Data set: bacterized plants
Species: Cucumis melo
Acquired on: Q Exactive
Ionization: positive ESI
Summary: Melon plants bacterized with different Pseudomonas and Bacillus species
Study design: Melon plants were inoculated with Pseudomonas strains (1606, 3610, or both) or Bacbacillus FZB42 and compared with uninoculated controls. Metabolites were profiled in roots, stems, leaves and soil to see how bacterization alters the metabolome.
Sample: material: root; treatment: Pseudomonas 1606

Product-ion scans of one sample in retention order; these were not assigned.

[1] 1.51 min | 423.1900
(107.0493,100)
(108.0526,71)
(109.0550,14)
(110.0575,6)

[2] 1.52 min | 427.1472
(107.0493,100)
(108.0526,37)
(109.0551,13)
(129.0310,6)
(157.0474,67)
(158.0509,22)
(159.0517,26)
(185.0421,14)
(186.0459,6)
(187.0467,8)
(310.0998,2)
(311.0993,10)
(321.1059,6)
(427.1480,63)

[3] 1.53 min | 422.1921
(107.0492,100)
(108.0526,37)
(109.0545,12)

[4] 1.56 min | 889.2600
(107.0495,20)
(117.0874,2)
(148.8234,3)
(170.9966,4)
(174.9929,2)
(193.0024,11)
(201.0063,5)
(217.0025,4)
(219.0182,30)
(237.0283,13)
(239.0222,4)
(243.2152,3)
(277.0231,42)
(295.0345,29)
(308.3696,3)
(323.0401,3)
(383.0651,100)
(388.0496,2)
(441.1075,10)
(459.0863,5)
(487.1122,5)
(565.1856,3)

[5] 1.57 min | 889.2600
(107.0495,18)
(150.9911,2)
(170.9964,3)
(174.9914,7)
(189.0082,2)
(193.0016,13)
(201.0076,3)
(219.0181,21)
(237.0287,9)
(239.0233,4)
(247.0135,2)
(277.0232,40)
(295.0339,38)
(307.0507,2)
(381.0722,2)
(383.0656,100)
(441.1097,13)
(459.0818,10)
(487.1130,7)

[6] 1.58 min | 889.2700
(107.0493,26)
(158.9970,2)
(170.9974,3)
(174.9915,7)
(189.0067,3)
(193.0019,14)
(201.0077,3)
(205.0014,3)
(217.0037,2)
(219.0179,26)
(237.0282,13)
(239.0233,4)
(247.0124,3)
(277.0231,47)
(295.0338,41)
(307.0493,3)
(325.0600,2)
(337.0571,2)
(383.0652,100)
(441.1070,11)
(459.0808,7)
(474.8770,2)
(481.8821,2)
(487.1119,11)

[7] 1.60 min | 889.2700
(93.9384,3)
(97.0203,3)
(107.0494,24)
(140.0722,3)
(160.9739,3)
(170.9969,5)
(174.9916,6)
(193.0017,21)
(201.0075,6)
(219.0178,33)
(237.0285,16)
(247.0113,4)
(277.0227,47)
(295.0331,44)
(325.9499,3)
(383.0656,100)
(441.1065,16)
(459.0805,5)
(487.1128,14)
(592.0747,3)

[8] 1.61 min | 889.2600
(77.1047,3)
(98.9755,3)
(107.0492,22)
(174.9921,12)
(178.9859,3)
(193.0020,12)
(219.0181,23)
(237.0286,12)
(277.0229,39)
(295.0331,38)
(321.0451,3)
(383.0653,100)
(441.1074,13)
(459.0825,6)
(487.1117,13)

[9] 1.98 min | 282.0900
(92.0496,2)
(108.0444,15)
(109.0480,16)
(123.0745,2)
(124.0872,22)
(125.0907,21)
(126.0949,1)
(158.0069,21)
(159.0110,18)
(205.0461,2)
(206.0394,52)
(207.0431,46)
(214.1161,8)
(282.0903,100)

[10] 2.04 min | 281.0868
(92.0495,4)
(108.0445,23)
(109.0480,2)
(122.0714,5)
(124.0871,51)
(125.0905,4)
(157.0154,4)
(158.0070,34)
(176.0180,2)
(188.0283,2)
(204.0437,6)
(205.0471,9)
(206.0392,93)
(213.1137,8)
(281.0872,100)

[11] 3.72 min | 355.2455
(136.0618,100)
(137.0662,26)
(195.0223,4)
(249.2102,4)
(341.3781,4)
(355.2419,86)

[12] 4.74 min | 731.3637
(94.0606,2)
(178.1232,15)
(200.1042,2)
(201.9023,2)
(224.9001,2)
(260.1283,2)
(262.1422,2)
(274.1410,7)
(291.1682,11)
(292.1520,8)
(317.1834,4)
(326.7689,2)
(333.1779,3)
(345.1806,7)
(363.1895,36)
(377.0439,2)
(464.8452,2)
(494.2659,2)
(506.3004,2)
(550.2890,20)
(568.2979,2)
(603.1396,2)
(713.3458,2)
(731.3629,100)

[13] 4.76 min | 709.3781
(165.1278,6)
(178.1228,100)
(206.1180,6)
(224.1643,2)
(234.1486,9)
(252.1591,2)
(277.1538,4)
(305.1863,5)
(387.1932,5)
(528.3046,10)

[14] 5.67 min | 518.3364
(263.0467,18)
(314.1031,9)
(319.1097,43)
(375.1727,100)
(431.2344,40)
(487.2977,30)
(518.3413,8)

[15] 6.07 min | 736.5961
(86.0966,100)
(132.1021,3)
(199.1802,12)
(227.1761,11)
(245.1860,34)
(447.3943,15)
(475.3915,19)
(606.4790,7)

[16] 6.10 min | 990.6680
(83.0494,7)
(107.0492,36)
(149.0598,13)
(163.1120,40)
(203.1436,3)
(205.1222,10)
(219.1747,89)
(323.1488,8)
(379.2108,3)
(415.1762,3)
(471.2016,100)
(527.2636,35)
(563.2275,23)
(583.3265,29)
(619.2773,4)
(637.2633,18)
(639.3928,7)
(693.3361,2)
(695.4562,2)
(731.4119,2)
(786.6282,2)

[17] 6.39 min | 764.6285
(86.0966,100)
(132.1022,4)
(199.1806,8)
(227.1762,4)
(245.1861,29)
(260.2478,2)
(274.9783,2)
(280.8230,2)
(362.3425,3)
(475.4243,14)
(503.4189,15)
(546.9641,3)
(634.5132,4)

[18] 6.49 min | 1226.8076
(153.0547,3)
(163.1118,6)
(181.0500,9)
(209.1173,34)
(219.1020,3)
(219.1743,23)
(237.1124,100)
(293.1746,37)

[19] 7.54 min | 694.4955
(158.8605,3)
(235.2775,2)
(327.0776,15)
(383.1414,32)
(438.3444,3)
(439.2037,66)
(495.2668,100)
(551.3296,49)
(603.3400,3)
(607.3918,54)
(636.2293,3)
(663.4531,38)

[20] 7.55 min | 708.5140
(134.9818,4)
(327.0774,11)
(383.1413,32)
(439.2036,57)
(495.2663,100)
(551.3292,52)
(596.4731,6)
(607.3915,53)
(663.4546,43)

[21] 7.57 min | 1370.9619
(327.0783,8)
(383.1401,25)
(384.1450,9)
(439.2041,66)
(440.2065,28)
(495.2666,100)
(496.2694,57)
(551.3292,33)
(552.3314,30)
(607.3928,31)
(608.3966,25)
(663.4554,41)
(664.4563,33)
(709.5127,4)
(775.6294,3)
(1037.2781,3)
(1087.6262,2)

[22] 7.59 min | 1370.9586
(91.9125,8)
(327.0768,4)
(383.1400,17)
(384.1441,7)
(439.2041,41)
(440.2073,19)
(495.2661,100)
(496.2695,52)
(551.3286,50)
(552.3322,42)
(607.3921,57)
(608.3939,41)
(663.4549,76)
(664.4576,69)
(708.5029,2)
(709.5109,7)

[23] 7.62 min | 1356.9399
(119.0853,2)
(194.9560,2)
(217.0125,3)
(291.3383,2)
(327.0786,4)
(383.1412,20)
(432.2152,2)
(432.8261,3)
(439.2036,46)
(495.2660,88)
(551.3278,36)
(607.3918,51)
(663.4545,100)
(717.3541,3)
(985.1919,3)

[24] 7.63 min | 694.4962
(327.0772,9)
(383.1411,25)
(439.2033,55)
(495.2664,100)
(551.3289,45)
(607.3914,41)
(663.4545,27)

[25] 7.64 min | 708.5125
(327.0782,11)
(383.1412,26)
(439.2037,48)
(495.2662,100)
(551.3290,52)
(607.3916,55)
(663.4545,43)
